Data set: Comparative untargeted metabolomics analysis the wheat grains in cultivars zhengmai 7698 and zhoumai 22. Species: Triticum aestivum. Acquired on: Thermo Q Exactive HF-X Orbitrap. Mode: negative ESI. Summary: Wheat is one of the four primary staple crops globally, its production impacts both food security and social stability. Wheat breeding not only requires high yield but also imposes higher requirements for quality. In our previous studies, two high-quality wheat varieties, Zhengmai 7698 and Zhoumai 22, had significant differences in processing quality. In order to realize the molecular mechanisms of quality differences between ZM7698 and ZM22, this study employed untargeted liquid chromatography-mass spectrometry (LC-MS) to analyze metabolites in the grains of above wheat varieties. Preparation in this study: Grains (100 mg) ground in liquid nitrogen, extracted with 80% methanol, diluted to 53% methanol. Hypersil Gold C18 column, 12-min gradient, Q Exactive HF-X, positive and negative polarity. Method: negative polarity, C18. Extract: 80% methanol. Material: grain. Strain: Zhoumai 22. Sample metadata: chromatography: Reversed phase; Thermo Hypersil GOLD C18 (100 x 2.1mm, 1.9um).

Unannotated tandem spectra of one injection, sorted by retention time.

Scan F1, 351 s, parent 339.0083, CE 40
92.9948;29|112.9844;16|116.9946;29|120.9897;16|128.9954;28|140.9958;22|144.9914;15|149.0022;17|154.9937;15|161.0018;24|164.9959;19|166.9918;36|186.9989;26|194.9893;37|202.9926;27|204.9918;15|214.9959;35|232.9873;16|234.9995;23|243.0549;31|250.9927;28|271.0499;77|275.0135;18|278.9935;30|290.9922;19|298.9991;25|318.9928;23|339.0099;100

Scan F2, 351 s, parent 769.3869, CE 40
220.2649;100|284.8778;37|381.0885;35|510.2792;40|572.5450;37

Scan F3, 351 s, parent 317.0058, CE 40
92.9956;5|112.9844;100|116.9944;11|128.9969;4|140.9949;7|152.9974;5|164.9958;9|166.9922;6|168.9926;5|169.0101;5|173.0036;9|180.9745;11|182.9890;5|190.9916;9|192.9916;6|193.0105;8|200.9958;5|212.9990;6|213.0173;8|228.9886;16|232.9861;6|240.9924;5|248.9969;8|256.9882;23|268.9889;6|276.9954;14|296.9977;17|300.9988;7

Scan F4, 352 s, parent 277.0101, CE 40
140.9949;3|141.0912;10|181.0841;8|188.9969;4|190.9924;3|192.9890;26|209.0046;3|209.0482;3|209.0570;3|209.0792;100|212.9953;4|216.9898;9|228.9889;6|236.9971;5|256.9876;7|257.0136;3

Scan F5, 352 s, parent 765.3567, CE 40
54.5246;8|62.4142;8|62.4173;17|69.5356;8|71.7922;8|75.9314;7|92.4434;8|117.7567;7|140.7122;10|144.5641;7|214.5092;11|214.5341;100|293.5004;8|300.9922;31|356.7621;7

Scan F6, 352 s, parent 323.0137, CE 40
92.9955;8|96.9599;8|116.9960;7|128.9946;12|140.9947;10|166.9942;11|176.9977;7|178.9920;100|192.9893;14|194.9895;10|198.9984;80|206.9892;9|214.9957;21|215.7803;12|215.8066;10|216.9888;29|219.0054;68|222.9848;9|226.9961;7|235.0026;15|239.0134;36|242.9867;24|254.9909;12|262.9941;36|282.9859;18|283.0088;23|303.0136;25|323.0153;59

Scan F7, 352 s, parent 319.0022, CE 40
92.9944;15|108.9906;13|116.9946;36|128.9950;27|154.9917;15|155.0121;12|164.9959;19|166.9920;62|175.0191;13|182.9888;18|186.9985;29|190.9942;20|194.9872;70|202.9925;23|204.9892;20|211.0000;16|214.9931;100|218.9892;15|230.9897;22|232.9835;29|234.9997;44|238.9928;25|250.9918;25|255.0102;19|259.0044;17|278.9916;36|290.9910;11|298.9985;36

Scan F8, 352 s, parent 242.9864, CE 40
59.0126;15|92.9946;8|116.9948;8|118.9653;4|128.9949;8|130.9916;4|139.1119;11|146.9603;18|154.9942;5|156.9901;4|166.9919;7|174.9555;24|181.1228;8|182.9896;8|183.0079;4|183.1020;17|194.9873;14|195.0074;2|199.1335;7|202.9954;16|203.0144;4|207.1023;4|214.9923;3|222.9835;8|223.0024;15|223.0216;3|225.1130;11|242.9854;100

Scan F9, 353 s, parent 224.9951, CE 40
68.9959;5|92.9959;3|111.0050;6|116.9960;2|128.9946;7|130.9914;6|149.0009;2|154.9916;9|156.9896;10|157.0861;3|163.1114;3|164.9955;7|174.9820;3|176.9962;12|181.0866;2|181.1228;6|184.9849;4|185.0022;8|197.0024;4|204.9891;100|207.1020;16|208.9755;8|214.7677;5|224.9965;59

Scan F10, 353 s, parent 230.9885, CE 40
68.9945;4|92.9946;6|94.9929;4|104.9956;3|116.9947;38|130.9915;14|140.9948;26|142.9920;6|143.0107;4|144.9899;8|147.0052;4|151.0009;3|154.9934;10|161.0031;6|163.0006;7|164.9953;4|166.9937;8|170.9890;9|171.0074;8|181.0079;4|182.9888;37|183.0073;9|185.1171;4|190.9924;100|202.9950;7|210.9827;24|211.0012;78|230.9895;65

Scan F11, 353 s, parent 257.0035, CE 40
92.9946;12|104.9956;6|120.9908;5|132.9910;5|140.9949;21|142.9919;13|152.9973;12|159.0808;15|161.0012;11|166.9918;7|168.9917;10|170.9871;14|173.0019;10|176.9964;8|180.9914;5|188.9968;26|189.1124;8|190.9924;15|192.9909;17|193.0102;5|196.9848;8|197.0026;8|208.9854;6|209.0049;15|214.8326;18|216.9895;100|228.9887;19|236.9968;52

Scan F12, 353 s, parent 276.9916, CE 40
92.9956;2|116.9962;3|133.0283;3|140.9947;7|141.0912;11|161.0010;3|168.9922;4|173.0034;3|178.9928;3|181.0839;7|188.9967;10|190.9924;6|192.9888;48|197.0049;2|209.0040;7|209.0469;3|209.0577;4|209.0790;100|212.9954;10|216.9897;21|228.9886;13|236.9970;11|248.9969;3|256.9879;16|257.0131;7|262.0844;3|276.9938;20

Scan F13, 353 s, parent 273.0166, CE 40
92.9946;13|116.9948;33|128.9953;15|140.9948;16|142.9918;20|149.0011;20|164.9956;14|166.9918;45|169.0076;42|176.9961;17|178.9917;14|180.9888;11|185.0039;32|186.9986;11|189.0165;26|192.9932;12|204.9923;49|205.0109;23|206.9872;11|208.9862;15|212.9975;34|216.9895;15|225.0000;15|232.9870;100|233.0069;47|244.9874;12|252.9941;86|253.0215;21

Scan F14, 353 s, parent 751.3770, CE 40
59.0129;19|71.0136;10|217.1872;100|299.2200;12|300.9728;17|301.0055;19|320.3066;14|350.2278;13|500.9046;14|532.2517;14

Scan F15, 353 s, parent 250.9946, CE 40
92.9956;6|116.9946;37|139.1136;8|140.9948;27|143.0127;6|144.9918;8|147.0053;10|154.9919;11|163.0017;11|164.9957;9|166.9940;11|167.0135;6|171.0075;11|180.9929;6|182.9891;40|183.0075;14|187.0012;8|190.9923;87|202.9925;49|203.0119;7|207.1000;22|210.9830;26|211.0016;87|214.8093;25|223.0000;14|230.9898;43|231.0087;82|250.9975;100

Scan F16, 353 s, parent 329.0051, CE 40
116.9959;18|128.9965;18|156.9923;13|176.9983;22|178.9948;17|180.9918;13|181.0106;14|185.0039;16|193.0872;16|194.9873;22|200.9962;23|202.9926;29|204.9929;21|205.0110;16|212.9995;13|216.9923;19|221.0057;17|225.0000;22|228.9901;22|240.9887;100|244.9862;14|248.9959;32|252.9937;14|261.0003;19|268.9886;83|288.9956;81|300.9922;16|308.9983;49

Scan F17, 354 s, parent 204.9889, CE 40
68.9946;8|90.9986;1|92.9946;2|94.9936;1|99.0050;1|116.9946;9|118.9938;1|128.9946;2|135.0053;1|137.0012;3|140.9965;1|144.9898;4|154.9917;7|156.9916;3|157.0093;1|164.9961;14|173.0015;1|176.9981;2|184.9860;2|185.0042;10|185.0231;1|204.9892;100

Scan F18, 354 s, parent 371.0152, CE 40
92.9954;28|116.9960;33|120.9902;22|128.9956;49|140.9956;49|152.9957;45|173.0041;27|176.9978;27|178.9921;100|199.0011;40|206.9867;70|214.9954;38|216.9915;45|219.0074;26|223.0024;22|226.9921;79|242.9857;43|246.9989;79|262.9961;27|264.9938;24|266.9882;30|267.0109;39|287.0171;28|290.9939;37|302.9922;32|310.9975;34|330.9903;52|350.9986;60

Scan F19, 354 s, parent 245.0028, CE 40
68.9950;3|92.9951;2|116.9949;4|118.9931;3|128.9947;13|140.9951;4|149.0009;4|154.9917;8|156.9898;11|161.0016;4|164.9958;5|166.9922;3|174.9994;3|176.9962;18|178.9920;31|180.9889;13|184.9847;8|185.0019;11|194.9870;6|197.0022;9|204.9893;100|205.0085;14|213.8147;11|215.0345;9|216.9891;31|224.9957;58|230.0585;24|245.0037;37

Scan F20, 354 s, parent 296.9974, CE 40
116.9945;14|132.9910;9|140.9947;22|161.0035;10|164.9961;13|166.9948;10|168.9917;9|169.0093;8|173.0033;11|178.9917;14|180.9924;12|188.9984;19|190.9922;29|192.9911;12|193.0096;8|193.0298;8|200.9982;8|209.0049;20|212.9990;10|216.9900;20|228.9887;71|236.9964;25|248.9968;24|256.9879;100|257.0175;15|276.9950;76|277.0238;10|297.0002;99

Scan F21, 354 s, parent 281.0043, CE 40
96.9600;10|116.9947;22|128.9951;18|144.9902;12|152.9975;8|156.9922;7|164.9957;14|166.9919;22|173.0038;12|176.9986;11|185.0019;11|190.9928;8|192.9931;10|194.9872;25|197.0029;17|200.9967;19|204.9919;21|212.9967;20|214.9941;8|216.9920;17|221.0051;19|232.9872;28|233.0073;11|237.1500;11|240.9888;100|252.9929;8|261.0015;54|281.0083;90

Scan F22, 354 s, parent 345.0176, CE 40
59.0132;11|140.9966;11|152.9971;11|170.9887;16|171.1038;13|173.0035;14|178.9942;10|190.9923;21|200.9971;25|209.0044;10|209.0790;100|216.9926;14|218.9874;20|221.0023;25|228.9894;31|236.9995;12|238.9961;13|240.9917;12|241.0126;19|256.9882;35|264.9952;23|276.9951;15|277.0673;40|284.9839;23|285.0100;10|304.9918;26|305.0135;14|324.9988;39

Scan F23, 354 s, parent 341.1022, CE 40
59.0126;10|71.0128;7|89.0232;9|166.9918;5|171.1017;7|179.0557;6|201.1127;6|209.1180;5|216.9890;63|223.1340;5|235.1346;5|236.9953;45|239.0710;11|249.0559;6|252.9883;11|257.0035;13|266.0575;5|267.0664;50|280.9888;13|282.0901;14|297.1139;5|300.9947;15|305.1750;6|311.0569;7|320.9982;14|323.1855;5|326.0798;22|341.1035;100

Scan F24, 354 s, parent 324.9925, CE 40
92.9944;38|128.9957;95|140.9954;46|142.9915;38|146.9867;54|154.9917;41|170.9871;83|178.9933;44|180.9917;33|188.9984;35|190.9923;78|192.9917;54|197.0034;37|216.7782;38|216.9929;54|218.9877;42|220.9865;58|221.0058;35|228.9884;65|240.9929;45|244.9872;34|256.9879;100|260.9999;34|264.9947;77|276.9942;40|284.9843;66|285.0078;51|304.9932;79

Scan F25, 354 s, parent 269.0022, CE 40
86.9883;5|108.9894;6|116.9947;28|132.9897;7|140.9950;9|152.9957;7|154.9916;18|161.0012;8|164.9960;10|170.9888;7|173.0016;7|178.9919;15|180.9913;21|182.9870;24|185.0044;7|188.9967;15|199.0012;8|200.9965;17|202.9926;7|204.9914;8|209.0055;17|215.8255;12|220.9863;13|221.0058;7|225.1494;42|228.9888;100|240.9884;19|248.9989;87

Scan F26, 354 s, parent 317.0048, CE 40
92.9956;3|112.9845;100|116.9947;5|128.9969;3|140.9951;5|152.9973;3|164.9954;5|166.9918;4|168.9929;6|173.0013;6|180.9747;14|190.9927;8|193.0106;5|200.9966;4|204.9922;4|209.0056;4|212.9991;3|213.0186;4|228.9889;15|232.9868;5|236.9966;5|240.9887;4|248.9972;6|256.9882;19|268.9889;5|276.9953;15|296.9984;16|300.9729;4

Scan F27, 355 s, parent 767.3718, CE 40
126.1374;10|166.0176;13|181.0354;11|215.8762;18|215.9013;100|300.9790;26|301.0133;12|514.0291;12

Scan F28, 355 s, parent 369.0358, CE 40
108.9904;14|116.9961;15|128.9963;14|154.9937;14|164.9972;15|166.9936;16|178.9921;73|185.0018;44|194.9878;21|205.0105;54|214.9965;17|215.0464;20|216.9891;100|225.0152;51|236.9986;16|240.9925;18|244.9873;100|245.0250;23|252.9882;22|264.9903;93|265.0294;14|268.9867;14|284.9972;51|288.9935;15|305.0037;21|308.9885;16|328.9935;25|348.9970;25

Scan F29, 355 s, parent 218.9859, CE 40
92.9946;3|104.9947;5|118.9928;1|123.0054;1|128.9947;4|132.9896;11|139.0006;1|140.9947;2|142.9916;5|143.0121;1|150.9992;3|152.9951;3|154.9920;5|155.0129;1|159.0054;3|166.9941;1|170.9871;22|171.0068;4|173.0598;2|175.1143;1|178.9922;48|190.9922;10|191.0121;1|193.0845;3|198.9830;15|199.0013;47|204.1175;1|218.9889;100

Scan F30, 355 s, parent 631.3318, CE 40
59.0127;100|113.0243;27|122.9365;20|127.0019;55|139.8855;19|159.0608;20|178.8119;24|300.9878;59|503.3319;88|521.3378;40|545.1207;22|563.3530;48

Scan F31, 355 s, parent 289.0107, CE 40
92.9957;12|116.9947;18|135.0054;14|152.9957;11|154.9919;18|155.0136;10|164.9963;19|173.0018;12|178.9924;16|180.9905;15|182.9875;16|185.0018;14|199.0001;11|200.9969;28|202.9929;11|204.9918;30|205.0111;14|209.0060;9|216.9886;17|220.9859;9|221.0044;17|221.0794;26|228.9892;100|229.0842;14|240.9886;49|248.9971;84|268.9876;43|269.0135;36

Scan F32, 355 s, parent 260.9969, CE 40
92.9946;11|104.9947;12|116.9949;14|128.9951;11|132.9900;8|144.9900;11|146.9867;11|152.9951;10|154.9919;53|161.0962;10|166.9919;11|170.9866;10|173.0037;21|180.9927;13|190.9949;10|192.9923;21|193.0105;10|194.9869;14|200.9969;30|204.9888;12|212.9991;15|216.0492;10|220.9867;43|221.0061;36|232.9832;20|240.9929;93|241.0120;29|260.9969;100

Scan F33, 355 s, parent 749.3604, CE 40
56.0734;14|95.0057;12|300.9904;100|422.0107;14|428.3058;17|495.5274;14|511.4534;18|551.0940;15|618.0016;15|633.7031;14|640.8412;14|709.9544;27

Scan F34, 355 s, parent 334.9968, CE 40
59.0126;31|71.0126;17|89.0232;25|92.9955;15|116.9945;28|132.9912;15|140.9949;16|170.9889;15|171.0078;15|178.9945;22|182.9890;30|190.9944;48|202.9931;20|204.9892;22|211.0011;51|216.7833;28|216.9925;14|218.9900;16|226.9955;24|228.9888;38|231.0081;40|247.0039;21|254.9913;15|266.9912;42|274.9940;35|294.9865;38|314.9946;43|335.0014;100

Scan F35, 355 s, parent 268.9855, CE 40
108.9899;5|116.9947;22|132.9897;8|140.9946;9|152.9956;8|154.9915;16|161.0033;6|164.9960;8|170.9887;7|173.0016;7|178.9922;15|180.9916;13|182.9869;19|185.0043;5|188.9969;14|199.0019;4|200.9969;15|202.9932;6|204.9914;6|209.0036;15|216.9433;5|220.9861;10|221.0058;7|225.1494;28|228.9888;100|240.9890;16|248.9989;75|268.9879;46

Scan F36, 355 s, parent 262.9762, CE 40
92.9945;8|116.9947;11|128.9947;27|132.9894;9|149.0016;7|156.9900;19|159.0070;6|166.9919;25|173.0011;7|175.0016;6|176.9959;10|178.9939;16|179.0134;9|183.0076;7|194.9873;56|195.0073;10|199.0006;6|202.9924;59|203.0121;8|214.9937;20|215.0136;18|218.9858;75|219.1001;16|219.1384;7|222.9831;33|223.0018;63|242.9901;100|243.0113;36

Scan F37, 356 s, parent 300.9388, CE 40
81.9520;77|100.9506;37|116.9946;28|128.9965;20|132.9896;14|149.0018;13|164.9959;13|166.9919;30|170.9870;25|176.9964;30|185.0021;16|192.9919;20|194.9872;29|197.0026;54|204.9919;21|212.9969;21|214.9932;20|216.1412;25|216.9915;25|217.0118;17|232.9870;49|233.0099;15|240.9888;100|252.9937;34|260.9804;15|261.0028;47|280.9903;47|281.0105;40

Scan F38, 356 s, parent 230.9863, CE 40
68.9945;13|92.9946;2|94.9926;2|116.9947;16|118.9918;3|130.9916;3|132.9897;2|140.9948;14|142.9922;2|143.0109;2|144.9896;3|147.0051;2|150.9996;2|154.9920;5|161.0018;2|162.9994;3|164.9959;2|166.9920;2|171.0057;4|181.0081;2|182.9871;17|183.0057;4|190.9923;51|201.1492;2|202.9928;4|210.9813;15|210.9992;39|230.9868;100

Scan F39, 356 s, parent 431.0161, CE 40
59.0131;55|84.0451;36|116.9958;45|128.9970;38|132.9915;39|152.9973;41|153.0924;40|190.9948;70|202.9950;77|218.9901;67|222.9987;100|226.9958;53|238.9966;73|240.9907;44|243.0080;69|259.0018;38|263.0161;48|266.9922;77|268.9854;40|286.9966;35|301.0039;52|302.9910;39|307.0085;34|347.0132;40|350.9957;45|387.2458;40|390.9976;40|411.0037;64

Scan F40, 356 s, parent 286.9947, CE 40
92.9955;8|108.9897;10|116.9946;20|130.9931;7|140.9947;16|142.9932;7|152.9956;10|154.9918;38|169.1227;14|170.9887;13|178.9922;39|182.9887;20|190.9940;15|192.9893;10|199.0012;13|202.9932;18|206.9895;34|207.0082;9|216.9891;36|218.9865;25|220.9828;9|222.9997;9|226.9929;50|227.0143;10|238.9917;17|247.0014;39|266.9907;100|267.0193;8

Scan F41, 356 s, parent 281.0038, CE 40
116.9947;17|128.9949;13|132.9910;5|144.9895;7|152.9954;6|164.9955;11|166.9920;15|170.9867;7|173.0031;8|176.9968;11|180.9915;5|185.0015;7|190.9922;8|192.9922;9|194.9870;17|197.0026;12|200.9968;13|204.9892;18|212.9967;14|214.9928;8|216.9912;11|221.0048;15|232.9818;20|233.0090;9|240.9889;100|252.9916;7|261.0000;52|281.0066;70

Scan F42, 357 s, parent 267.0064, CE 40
59.0126;12|92.9955;9|94.9935;10|116.9945;27|120.9896;10|128.9955;24|136.9845;10|140.9948;41|168.9911;13|170.9886;11|176.9975;9|178.9922;100|190.9922;21|197.0050;9|198.9828;14|199.0011;36|202.9951;9|206.9872;87|207.0073;16|207.1028;9|214.8141;28|216.9890;70|218.9895;29|219.0083;11|223.1337;14|226.9935;96|238.9940;25|247.0011;83

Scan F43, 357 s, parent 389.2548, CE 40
57.0338;3|59.0126;4|73.0284;4|87.0447;2|128.9969;2|137.0975;3|152.9974;2|159.1037;2|169.1244;2|171.1017;3|178.9941;2|215.1319;2|216.9890;4|217.0143;2|217.0431;3|217.1448;3|244.9868;3|245.0820;4|252.9924;2|264.9940;3|285.0024;2|305.0079;2|321.1619;3|329.2331;3|348.9979;2|369.0029;3|371.2447;3|389.2545;100

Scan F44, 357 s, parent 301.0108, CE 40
81.9521;55|100.9506;29|116.9947;31|128.9948;22|132.9897;13|164.9980;15|166.9920;31|170.9870;29|176.9966;24|185.0015;14|192.9923;14|194.9872;31|197.0027;47|200.9993;15|204.9892;24|212.9965;22|214.9961;17|215.8347;22|216.9919;24|217.0119;17|221.0044;15|232.9873;57|233.0110;16|240.9889;100|252.9937;44|261.0010;60|280.9916;35|281.0087;50

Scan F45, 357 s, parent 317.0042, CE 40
92.9956;3|112.9845;100|116.9947;4|140.9949;5|152.9977;3|164.9979;4|166.9941;3|168.9931;4|173.0011;5|178.9932;4|180.9748;12|190.9923;7|192.9922;3|193.0105;5|209.0048;3|211.0015;3|213.0163;5|228.9887;16|232.9865;3|236.9963;3|240.9890;4|248.9970;6|256.9883;20|257.0143;3|268.9891;5|276.9952;17|296.9977;13|317.0005;19

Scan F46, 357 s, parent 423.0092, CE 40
92.9951;13|164.9973;10|175.0418;10|176.9978;10|190.9946;16|202.9945;19|211.0021;14|212.9999;10|218.9882;11|228.9906;12|231.0092;14|240.9909;10|248.9998;13|250.9942;10|278.9865;62|298.9983;39|300.9917;22|314.9899;14|319.0045;25|322.9963;12|342.9879;17|355.0259;10|362.9973;19|376.2797;31|377.2933;18|383.0029;20|403.0044;22|423.0111;100

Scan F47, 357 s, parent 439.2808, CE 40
68.9950;27|157.0991;20|161.0986;43|178.9945;33|187.0017;21|204.9911;18|207.0068;23|221.1324;22|223.0023;26|228.9917;25|243.1756;65|261.1590;21|261.1855;72|266.9901;28|275.1756;89|292.9857;20|294.9869;19|300.9926;87|334.9980;27|338.9929;23|357.2640;24|358.9959;23|371.2492;43|375.2639;100|393.2355;21|393.2911;50|398.9951;18|418.9994;32

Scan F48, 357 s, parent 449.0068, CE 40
59.0130;9|92.9953;7|112.9857;7|178.9939;7|188.9989;7|190.9943;10|214.1691;7|214.2084;26|214.2458;8|214.9942;8|215.0355;7|228.9923;11|230.0578;47|238.9950;7|240.9899;21|245.0074;7|245.0817;100|252.9916;7|256.9853;11|260.9984;9|264.9896;8|276.9926;9|278.9882;7|281.0061;6|324.9936;8|389.0056;6|408.9958;10|429.0053;8

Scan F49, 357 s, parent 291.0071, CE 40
92.9945;20|108.9905;10|116.9947;29|140.9966;10|154.9939;20|161.0966;16|164.9947;13|166.9920;68|175.0006;11|178.9920;13|182.9889;10|183.0078;10|186.9984;100|194.9887;14|202.9922;67|203.0125;13|204.9890;62|207.0049;62|211.0027;14|214.9948;11|223.0000;44|230.9903;52|231.0096;15|240.9927;10|242.9906;14|250.9943;72|270.9832;26|271.0070;51

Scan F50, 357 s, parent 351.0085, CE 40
108.9905;12|116.9958;13|128.9962;15|140.9947;26|166.9942;16|170.9885;14|176.9962;16|178.9922;79|187.0169;21|194.9891;12|197.0027;15|198.9985;42|202.9950;19|206.9874;59|214.9949;14|216.9887;33|226.9933;86|242.9856;19|244.9831;21|246.9998;100|262.9932;20|267.0095;54|287.0150;14|290.9923;39|300.9886;14|302.9914;16|310.9953;31|330.9939;32

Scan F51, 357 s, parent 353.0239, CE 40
92.9947;34|111.0053;37|116.9946;26|128.9959;30|135.0061;26|140.9955;31|152.9970;24|154.9920;30|155.0113;33|161.0010;30|178.9944;35|181.0099;21|182.9886;21|188.9970;47|209.0033;52|216.9887;35|224.9974;28|228.9918;92|229.0117;36|248.9959;72|264.9940;46|266.9902;26|273.0013;22|292.9895;39|300.9693;21|312.9966;42|332.9950;44|353.0266;100
